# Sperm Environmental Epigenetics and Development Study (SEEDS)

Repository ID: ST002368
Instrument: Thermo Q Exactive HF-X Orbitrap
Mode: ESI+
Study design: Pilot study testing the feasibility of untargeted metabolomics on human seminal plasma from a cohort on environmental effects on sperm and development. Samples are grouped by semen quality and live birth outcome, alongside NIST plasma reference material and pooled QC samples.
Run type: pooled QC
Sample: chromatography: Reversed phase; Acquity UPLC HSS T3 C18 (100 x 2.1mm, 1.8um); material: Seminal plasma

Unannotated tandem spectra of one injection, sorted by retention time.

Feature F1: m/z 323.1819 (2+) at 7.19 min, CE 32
469.241 [3] 401.178 [8] 383.166 [3] 308.937 [6] 290.145 [6] 273.117 [4] 257.125 [7] 255.111 [6] 240.099 [7] 239.117 [4] 235.124 [4] 218.871 [6] 208.885 [6] 198.090 [3] 190.874 [3] 187.094 [3] 146.093 [5] 145.062 [7] 132.123 [3] 132.102 [40] 129.067 [8] 127.051 [5] 117.066 [8] 101.071 [30] 99.056 [6] 87.100 [5] 86.097 [100] 84.044 [15]

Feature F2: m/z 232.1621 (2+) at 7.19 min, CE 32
365.240 [34] 321.254 [19] 302.807 [21] 236.165 [22] 232.158 [100] 224.183 [33] 219.025 [21] 217.953 [41] 215.175 [19] 214.151 [28] 213.958 [22] 209.159 [21] 201.922 [27] 201.044 [26] 200.152 [51] 199.943 [25] 188.117 [26] 183.913 [91] 174.121 [76] 173.081 [18] 173.049 [21] 165.115 [37] 143.070 [47] 99.080 [25] 85.028 [39] 84.081 [62] 81.070 [76] 55.054 [26]

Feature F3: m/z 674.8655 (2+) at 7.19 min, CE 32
906.511 [9] 797.451 [9] 778.450 [11] 684.375 [9] 674.864 [75] 666.358 [20] 665.359 [20] 571.284 [9] 553.278 [9] 552.280 [33] 438.233 [21] 389.182 [8] 292.165 [18] 275.172 [44] 250.119 [11] 240.093 [8] 228.135 [20] 216.098 [8] 198.087 [8] 171.113 [25] 147.077 [44] 143.118 [8] 136.076 [27] 130.050 [23] 129.102 [100] 129.066 [7] 110.071 [23] 101.071 [21]

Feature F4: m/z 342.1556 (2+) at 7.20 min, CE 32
540.209 [18] 409.112 [13] 342.156 [100] 333.153 [13] 302.807 [9] 285.852 [8] 285.612 [41] 262.613 [10] 249.032 [12] 220.065 [16] 206.069 [15] 172.069 [6] 165.065 [8] 151.679 [8] 148.003 [33] 86.097 [72]

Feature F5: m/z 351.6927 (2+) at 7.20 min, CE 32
254.371 [8] 218.869 [10] 203.383 [8] 202.876 [10] 132.101 [47] 129.363 [7] 116.071 [8] 101.071 [14] 86.096 [100] 84.044 [20]

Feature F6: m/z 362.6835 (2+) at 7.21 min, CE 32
480.203 [34] 132.102 [59] 122.891 [32] 96.114 [31] 86.097 [100]

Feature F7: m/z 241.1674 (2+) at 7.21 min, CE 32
365.248 [26] 353.251 [14] 321.259 [14] 259.046 [21] 243.019 [36] 229.000 [65] 227.938 [36] 227.020 [100] 223.157 [34] 213.918 [14] 211.028 [26] 201.922 [31] 200.154 [22] 196.920 [13] 183.912 [94] 99.081 [28] 86.096 [15] 84.081 [34] 81.070 [57]

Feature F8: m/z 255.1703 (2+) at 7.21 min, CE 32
349.260 [39] 291.212 [9] 290.212 [58] 246.166 [15] 245.071 [9] 241.039 [14] 240.938 [11] 237.662 [17] 237.160 [49] 237.075 [6] 228.155 [12] 225.043 [11] 224.171 [12] 223.061 [11] 215.164 [24] 196.920 [7] 188.123 [12] 174.127 [8] 168.127 [11] 167.117 [6] 114.103 [100] 99.081 [65] 93.933 [6] 81.070 [94] 79.054 [8] 72.081 [12] 70.066 [8] 55.055 [9]

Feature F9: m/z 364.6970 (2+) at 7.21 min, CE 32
653.347 [16] 484.321 [33] 454.269 [20] 444.281 [14] 426.273 [17] 385.254 [17] 376.164 [15] 346.686 [28] 337.686 [24] 336.931 [20] 321.255 [16] 299.197 [17] 295.173 [17] 244.093 [18] 195.087 [44] 182.082 [26] 178.061 [15] 167.092 [15] 165.055 [20] 136.076 [100] 133.061 [45] 116.071 [65] 110.072 [70] 88.039 [36] 86.096 [38] 84.081 [14] 84.044 [25] 70.065 [19]

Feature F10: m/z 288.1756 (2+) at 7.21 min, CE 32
447.254 [8] 437.310 [11] 429.243 [15] 411.227 [11] 314.213 [13] 302.805 [10] 288.180 [95] 279.674 [20] 279.170 [56] 272.621 [18] 258.147 [15] 215.741 [12] 201.123 [7] 130.084 [8] 129.103 [13] 110.071 [19] 84.081 [100] 81.070 [13]

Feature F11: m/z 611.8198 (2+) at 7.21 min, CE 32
994.531 [19] 993.526 [46] 636.371 [20] 611.814 [26] 523.284 [25] 471.247 [13] 424.219 [41] 358.159 [27] 345.140 [14] 261.155 [31] 251.153 [23] 245.077 [44] 230.113 [64] 226.120 [16] 217.082 [15] 212.103 [12] 209.094 [12] 195.077 [29] 166.061 [13] 147.113 [17] 136.076 [41] 130.087 [14] 129.102 [57] 120.081 [23] 119.082 [75] 110.071 [100] 101.071 [22] 86.096 [82]

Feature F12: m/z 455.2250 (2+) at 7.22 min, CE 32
460.231 [20] 412.249 [12] 391.212 [14] 305.161 [16] 277.166 [19] 249.170 [16] 243.133 [19] 195.121 [12] 177.111 [12] 173.080 [12] 164.082 [29] 155.071 [33] 136.088 [30] 133.086 [78] 132.102 [21] 131.071 [14] 129.066 [13] 125.062 [10] 111.044 [49] 110.072 [25] 101.071 [30] 99.045 [36] 89.060 [100] 87.044 [43] 86.097 [36] 84.045 [45] 83.050 [10] 69.034 [12]

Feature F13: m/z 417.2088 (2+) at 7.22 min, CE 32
417.207 [100] 221.286 [14] 182.857 [12] 170.046 [12] 168.060 [20] 129.419 [10] 95.724 [10] 74.060 [17] 72.081 [11] 59.700 [9]

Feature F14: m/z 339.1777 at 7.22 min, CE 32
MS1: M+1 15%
339.182 [100] 321.168 [25] 110.025 [6] 57.331 [5] 56.585 [6]

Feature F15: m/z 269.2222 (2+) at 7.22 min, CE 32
506.059 [24] 260.213 [21] 252.084 [33] 251.210 [25] 181.083 [100] 143.139 [22] 133.102 [30] 129.140 [43] 127.123 [23] 123.042 [41] 119.599 [21] 112.113 [36] 86.097 [30] 84.081 [76]

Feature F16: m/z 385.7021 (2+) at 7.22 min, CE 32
707.293 [35] 628.433 [28] 488.272 [35] 376.699 [38] 367.691 [47] 280.180 [29] 190.619 [26] 156.078 [66] 141.033 [28] 136.076 [45] 110.072 [63] 102.060 [26] 74.060 [100]

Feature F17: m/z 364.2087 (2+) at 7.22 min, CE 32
484.327 [29] 385.255 [19] 346.688 [15] 346.236 [13] 329.562 [12] 261.979 [12] 254.148 [24] 244.094 [12] 221.126 [15] 197.128 [43] 195.086 [16] 141.066 [15] 136.075 [32] 133.061 [32] 132.102 [29] 129.066 [21] 122.096 [37] 116.070 [42] 110.071 [27] 101.071 [34] 91.647 [12] 88.039 [34] 86.096 [51] 84.044 [100] 70.065 [19]

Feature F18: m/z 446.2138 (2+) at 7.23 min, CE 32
155.087 [30] 131.281 [33] 129.994 [29] 113.949 [30] 110.072 [100] 86.096 [33] 72.081 [34] 70.065 [38]

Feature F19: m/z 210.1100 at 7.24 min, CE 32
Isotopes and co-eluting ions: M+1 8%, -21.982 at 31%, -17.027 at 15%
210.110 [100]

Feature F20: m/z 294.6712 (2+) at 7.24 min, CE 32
457.241 [3] 354.590 [2] 345.156 [4] 344.156 [24] 327.129 [4] 279.916 [2] 262.897 [3] 250.895 [2] 236.880 [3] 217.098 [3] 216.097 [32] 214.157 [2] 206.615 [3] 199.073 [5] 197.132 [2] 196.146 [2] 181.062 [8] 132.102 [32] 129.068 [2] 105.066 [15] 101.071 [25] 90.028 [2] 87.100 [3] 86.807 [2] 86.097 [100] 84.044 [10] 69.070 [2] 60.045 [9]

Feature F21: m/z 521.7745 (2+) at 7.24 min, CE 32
584.256 [30] 572.381 [32] 471.172 [63] 459.293 [71] 360.224 [100] 342.128 [30] 324.119 [24] 261.156 [91] 259.092 [41] 244.131 [30] 241.082 [50] 226.120 [25] 213.087 [33] 209.091 [18] 195.077 [22] 185.092 [22] 167.082 [18] 147.113 [33] 140.071 [28] 136.076 [18] 130.086 [19] 130.050 [17] 129.102 [88] 110.072 [22] 102.055 [99] 86.096 [50] 84.081 [41] 84.045 [57]

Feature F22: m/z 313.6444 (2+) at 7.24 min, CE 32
513.197 [16] 483.185 [9] 411.189 [4] 382.101 [7] 352.094 [10] 324.093 [4] 313.645 [100] 300.062 [22] 299.136 [8] 299.062 [82] 298.640 [31] 298.109 [5] 297.044 [6] 283.028 [8] 282.052 [7] 281.114 [6] 281.052 [17] 278.045 [9] 270.124 [5] 241.063 [6] 215.744 [4] 206.098 [4] 177.557 [5] 162.553 [7] 154.041 [4] 149.024 [14] 91.054 [22] 86.097 [68]

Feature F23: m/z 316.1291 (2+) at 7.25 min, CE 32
316.131 [59] 302.063 [12] 298.116 [8] 270.124 [61] 225.102 [15] 216.089 [19] 205.099 [43] 188.071 [100] 187.086 [13] 159.094 [11] 153.065 [12] 146.061 [11] 139.464 [9] 132.081 [26] 130.065 [63] 86.097 [22] 84.044 [12] 64.381 [8]

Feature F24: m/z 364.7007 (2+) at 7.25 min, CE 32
484.321 [14] 358.211 [14] 346.245 [9] 341.180 [17] 324.674 [10] 323.171 [14] 268.130 [10] 254.151 [30] 243.637 [9] 243.135 [23] 226.119 [20] 221.127 [14] 216.377 [8] 197.129 [59] 169.133 [18] 141.066 [8] 133.061 [14] 132.102 [32] 129.065 [16] 122.096 [41] 116.072 [13] 112.112 [10] 108.081 [9] 101.071 [29] 88.039 [9] 86.097 [59] 84.044 [100] 70.065 [9]

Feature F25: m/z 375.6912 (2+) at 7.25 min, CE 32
637.298 [18] 568.325 [12] 375.693 [57] 328.890 [11] 319.151 [30] 277.922 [11] 169.133 [22] 113.070 [10] 112.112 [24] 110.072 [18] 94.466 [10] 86.097 [100] 84.044 [19] 83.319 [9] 75.950 [9]

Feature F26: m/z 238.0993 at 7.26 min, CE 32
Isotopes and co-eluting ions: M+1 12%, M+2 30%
238.097 [100] 224.064 [13] 223.981 [1] 220.094 [1] 208.071 [3] 185.924 [1] 184.056 [1] 182.038 [1] 179.920 [1] 167.051 [12] 167.025 [1] 166.042 [8] 139.053 [1] 139.031 [10] 136.081 [1] 132.083 [1] 131.073 [6] 73.047 [1] 72.081 [2] 71.074 [2]

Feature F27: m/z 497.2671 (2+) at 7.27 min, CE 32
749.457 [22] 636.369 [34] 523.288 [28] 497.273 [18] 424.221 [31] 358.163 [24] 261.156 [30] 245.077 [100] 235.148 [12] 227.174 [14] 226.120 [16] 217.082 [79] 201.123 [11] 199.180 [17] 199.071 [15] 181.062 [24] 147.113 [17] 136.076 [49] 129.102 [50] 120.081 [14] 110.072 [48] 102.055 [23] 88.039 [17] 86.096 [92] 84.081 [25] 84.045 [41] 74.060 [12] 72.081 [23]

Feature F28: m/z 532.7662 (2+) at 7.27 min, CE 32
768.380 [5] 599.281 [9] 532.766 [100] 514.270 [8] 471.178 [5] 416.213 [22] 403.230 [14] 341.138 [5] 251.149 [8] 241.077 [7] 201.123 [10] 185.168 [5] 183.113 [7] 147.115 [7] 129.103 [21] 110.071 [26] 102.055 [14] 101.070 [8] 86.096 [16] 84.081 [20] 84.045 [10] 81.069 [4] 80.653 [5]

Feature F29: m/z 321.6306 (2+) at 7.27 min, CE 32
544.824 [30] 407.215 [30] 339.021 [30] 289.102 [31] 86.096 [100] 51.148 [25]

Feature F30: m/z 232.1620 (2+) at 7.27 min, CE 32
292.308 [14] 219.026 [23] 217.954 [44] 201.924 [38] 201.045 [25] 200.155 [31] 199.945 [29] 183.912 [100] 174.124 [26] 173.081 [23] 173.049 [19] 172.608 [14] 165.115 [49] 151.119 [22] 143.070 [45] 125.790 [15] 93.070 [14] 85.029 [59] 84.961 [13] 84.081 [28] 61.139 [12] 55.055 [20] 52.079 [14]

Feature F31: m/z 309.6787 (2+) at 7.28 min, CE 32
556.833 [15] 334.237 [14] 309.677 [100] 300.671 [14] 287.177 [26] 286.676 [47] 281.194 [15] 269.163 [17] 262.894 [37] 236.881 [18] 227.639 [16] 218.869 [24] 208.885 [34] 206.868 [14] 204.637 [23] 201.196 [16] 156.077 [30] 147.078 [15] 136.077 [15] 134.102 [13] 131.085 [13] 130.050 [58] 110.858 [13] 110.072 [80] 86.097 [13] 84.044 [33] 81.070 [13] 72.937 [19]

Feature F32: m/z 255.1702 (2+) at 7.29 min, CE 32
319.233 [36] 241.038 [99] 240.935 [66] 238.098 [100] 237.160 [93] 227.064 [52] 227.019 [68] 225.046 [73] 223.063 [74] 139.072 [33] 84.960 [55] 81.069 [37]

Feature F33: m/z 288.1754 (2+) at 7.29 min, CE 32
288.175 [66] 279.170 [34] 272.620 [17] 263.616 [38] 257.682 [18] 257.052 [16] 254.608 [18] 240.971 [20] 209.096 [31] 199.132 [22] 157.080 [48] 148.566 [33] 129.643 [20] 129.103 [32] 110.070 [23] 104.964 [16] 99.044 [34] 84.081 [100] 70.432 [15] 61.784 [15] 59.958 [18]

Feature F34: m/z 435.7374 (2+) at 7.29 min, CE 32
740.395 [10] 632.345 [13] 631.341 [67] 533.279 [8] 532.273 [39] 502.298 [8] 405.703 [19] 403.230 [41] 287.135 [16] 279.132 [9] 274.188 [11] 251.138 [16] 240.134 [35] 239.150 [10] 229.117 [12] 213.127 [9] 212.139 [90] 201.124 [15] 195.113 [16] 183.112 [8] 175.120 [8] 152.071 [14] 141.066 [10] 114.055 [18] 113.071 [32] 88.040 [13] 72.081 [100] 70.065 [18]

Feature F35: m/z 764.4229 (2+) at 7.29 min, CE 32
1187.631 [28] 957.535 [28] 912.512 [38] 828.498 [28] 813.444 [30] 764.423 [39] 755.922 [33] 715.410 [51] 700.349 [35] 616.341 [87] 517.274 [83] 403.231 [45] 341.223 [36] 275.135 [32] 259.093 [28] 258.109 [38] 257.121 [41] 243.143 [52] 241.082 [30] 231.098 [35] 226.119 [44] 213.160 [50] 212.103 [33] 185.165 [100] 147.076 [61] 130.050 [46] 129.102 [84] 110.072 [72]

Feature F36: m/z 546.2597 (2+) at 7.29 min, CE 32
826.383 [10] 825.385 [30] 797.396 [10] 616.256 [5] 615.248 [36] 598.225 [6] 587.253 [6] 568.314 [5] 537.253 [10] 501.210 [10] 486.735 [5] 413.199 [7] 404.687 [6] 399.700 [13] 399.198 [41] 390.685 [7] 356.655 [8] 267.133 [27] 255.110 [5] 249.125 [11] 183.150 [6] 129.103 [5] 121.084 [5] 120.081 [100] 110.072 [14] 87.056 [6] 86.097 [12] 84.044 [7]

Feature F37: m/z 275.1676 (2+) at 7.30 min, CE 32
260.904 [29] 253.171 [12] 252.668 [27] 252.166 [100] 243.160 [16] 242.932 [11] 229.671 [10] 229.163 [38] 220.659 [13] 220.158 [53] 215.723 [12] 214.159 [14] 206.161 [20] 110.072 [21] 84.960 [14]

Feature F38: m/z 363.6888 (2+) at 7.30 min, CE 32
527.291 [17] 509.275 [11] 442.268 [12] 424.259 [12] 376.160 [44] 354.685 [33] 346.181 [17] 345.678 [38] 341.127 [21] 336.671 [14] 333.207 [20] 331.679 [14] 319.139 [28] 318.204 [24] 315.195 [47] 301.128 [13] 297.186 [50] 241.142 [11] 195.088 [99] 182.082 [42] 178.061 [43] 167.092 [47] 165.054 [30] 150.067 [14] 136.076 [100] 122.072 [28] 119.050 [11] 110.072 [99]

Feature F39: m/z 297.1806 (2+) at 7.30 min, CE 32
300.063 [7] 299.062 [100] 285.046 [2] 284.028 [2] 283.030 [19] 282.057 [1] 281.051 [21] 267.000 [4] 265.018 [7] 225.043 [3] 209.081 [1] 157.079 [2] 91.057 [1] 84.081 [1] 73.047 [2]

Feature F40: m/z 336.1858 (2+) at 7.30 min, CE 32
490.289 [8] 472.281 [5] 462.298 [12] 444.287 [13] 426.278 [4] 320.139 [4] 319.141 [26] 318.676 [8] 318.175 [24] 317.210 [4] 313.184 [8] 309.673 [6] 309.171 [15] 304.178 [8] 302.777 [4] 301.130 [8] 299.202 [8] 288.150 [7] 283.141 [4] 269.139 [4] 201.128 [5] 159.117 [5] 156.077 [64] 137.080 [6] 136.076 [100] 119.050 [8] 110.071 [43] 91.054 [6]

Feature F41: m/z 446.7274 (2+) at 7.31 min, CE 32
446.731 [100] 382.705 [10] 382.207 [21] 212.136 [11] 110.072 [10]

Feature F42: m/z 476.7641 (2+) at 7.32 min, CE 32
709.348 [9] 708.344 [38] 597.307 [5] 580.285 [14] 562.278 [5] 469.250 [9] 452.226 [12] 434.217 [9] 411.217 [6] 365.194 [8] 355.167 [5] 354.675 [20] 337.155 [7] 299.159 [15] 290.645 [12] 290.161 [7] 281.640 [19] 251.151 [27] 245.187 [13] 240.098 [6] 223.155 [23] 178.134 [7] 132.102 [19] 129.066 [13] 110.071 [32] 101.071 [27] 86.097 [100] 84.045 [40]

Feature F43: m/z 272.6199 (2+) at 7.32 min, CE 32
454.166 [12] 372.157 [4] 371.156 [16] 353.140 [9] 329.106 [10] 311.096 [7] 264.114 [4] 263.615 [11] 258.900 [20] 257.906 [5] 255.112 [6] 254.610 [18] 240.892 [5] 233.587 [5] 230.908 [5] 220.884 [6] 218.867 [6] 214.116 [5] 213.112 [54] 212.034 [6] 202.912 [8] 200.563 [5] 156.077 [54] 129.091 [14] 111.081 [24] 110.071 [30] 85.029 [100] 55.055 [8]

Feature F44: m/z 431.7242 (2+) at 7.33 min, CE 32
743.384 [6] 597.318 [9] 596.314 [36] 568.323 [16] 423.220 [6] 422.713 [21] 388.249 [5] 387.179 [6] 386.293 [4] 386.179 [59] 369.151 [5] 358.184 [8] 298.663 [5] 284.665 [15] 272.136 [13] 267.132 [18] 255.110 [13] 249.125 [13] 242.119 [5] 228.122 [7] 183.151 [4] 121.085 [6] 120.082 [100] 120.065 [34] 110.072 [8] 102.056 [11] 74.060 [10] 70.065 [61]

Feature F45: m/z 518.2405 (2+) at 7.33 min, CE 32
834.405 [22] 833.410 [48] 732.364 [49] 603.324 [66] 585.301 [14] 514.932 [16] 509.237 [45] 474.285 [26] 417.218 [23] 231.104 [19] 205.098 [36] 203.104 [18] 203.065 [58] 188.072 [51] 175.072 [34] 159.093 [15] 157.061 [71] 152.057 [19] 136.076 [16] 129.102 [54] 120.081 [84] 115.051 [32] 110.072 [100] 86.097 [52] 84.081 [36] 84.044 [60] 74.060 [27] 72.081 [31]

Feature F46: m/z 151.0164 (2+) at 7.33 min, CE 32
136.990 [10] 136.954 [4] 132.958 [9] 123.081 [1] 122.974 [15] 120.958 [2] 119.019 [5] 118.979 [20] 118.943 [13] 108.958 [2] 107.950 [3] 106.964 [2] 106.943 [5] 104.963 [100] 102.948 [14] 101.008 [3] 100.932 [3] 90.948 [22] 89.940 [5] 88.968 [33] 88.932 [9] 86.964 [3] 86.953 [19] 84.960 [4] 74.953 [11] 72.937 [34] 56.942 [11]

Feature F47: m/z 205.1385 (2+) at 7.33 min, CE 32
209.005 [4] 196.135 [5] 191.971 [57] 190.996 [100] 187.111 [4] 187.001 [12] 177.956 [54] 177.043 [6] 173.961 [5] 172.986 [28] 169.100 [4] 163.977 [14] 159.946 [17] 149.023 [13] 145.966 [40] 144.994 [4] 144.958 [6] 141.936 [7] 139.080 [6] 137.065 [6] 136.062 [6] 132.960 [4] 128.999 [4] 127.976 [4] 127.957 [25] 102.948 [5] 84.960 [8] 83.930 [6]

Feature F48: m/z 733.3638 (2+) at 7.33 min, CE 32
1236.603 [11] 799.416 [11] 766.370 [15] 733.369 [100] 729.391 [20] 718.349 [18] 667.303 [32] 504.242 [22] 486.240 [14] 363.113 [10] 358.165 [13] 345.139 [16] 245.076 [19] 244.134 [10] 230.114 [19] 212.100 [11] 201.127 [21] 185.167 [13] 156.078 [13] 147.076 [16] 136.076 [33] 130.051 [16] 129.102 [64] 129.067 [10] 120.081 [20] 119.083 [21] 110.072 [89] 101.072 [18]

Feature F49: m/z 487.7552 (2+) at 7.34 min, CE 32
837.451 [8] 725.363 [5] 724.361 [22] 611.274 [6] 573.642 [5] 573.319 [11] 572.997 [27] 567.004 [6] 487.755 [59] 470.260 [7] 462.299 [6] 444.287 [6] 442.270 [36] 424.263 [6] 251.151 [15] 239.149 [5] 223.155 [19] 202.127 [5] 201.124 [26] 178.136 [8] 156.077 [35] 138.067 [5] 129.102 [11] 110.071 [100] 86.096 [19] 84.081 [9] 84.045 [7] 70.065 [8]

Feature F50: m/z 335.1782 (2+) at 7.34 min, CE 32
320.148 [9] 319.140 [50] 310.913 [7] 302.781 [8] 301.128 [22] 297.187 [8] 261.064 [9] 207.351 [6] 156.103 [7] 156.077 [100] 136.076 [33] 119.086 [9] 110.071 [41] 91.054 [9] 86.097 [11] 69.069 [8] 59.131 [6] 55.493 [6] 51.733 [7]

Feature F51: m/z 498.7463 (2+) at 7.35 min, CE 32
975.489 [5] 974.498 [6] 861.419 [5] 825.463 [4] 593.655 [4] 498.746 [100] 489.731 [4] 481.325 [5] 480.317 [36] 462.305 [8] 442.701 [5] 442.208 [12] 385.667 [4] 201.124 [4] 171.114 [4] 147.114 [3] 147.077 [5] 143.118 [9] 136.076 [6] 132.066 [4] 130.050 [3] 129.102 [12] 110.071 [25] 101.071 [4] 86.096 [20] 84.081 [13] 84.044 [9] 72.081 [14]
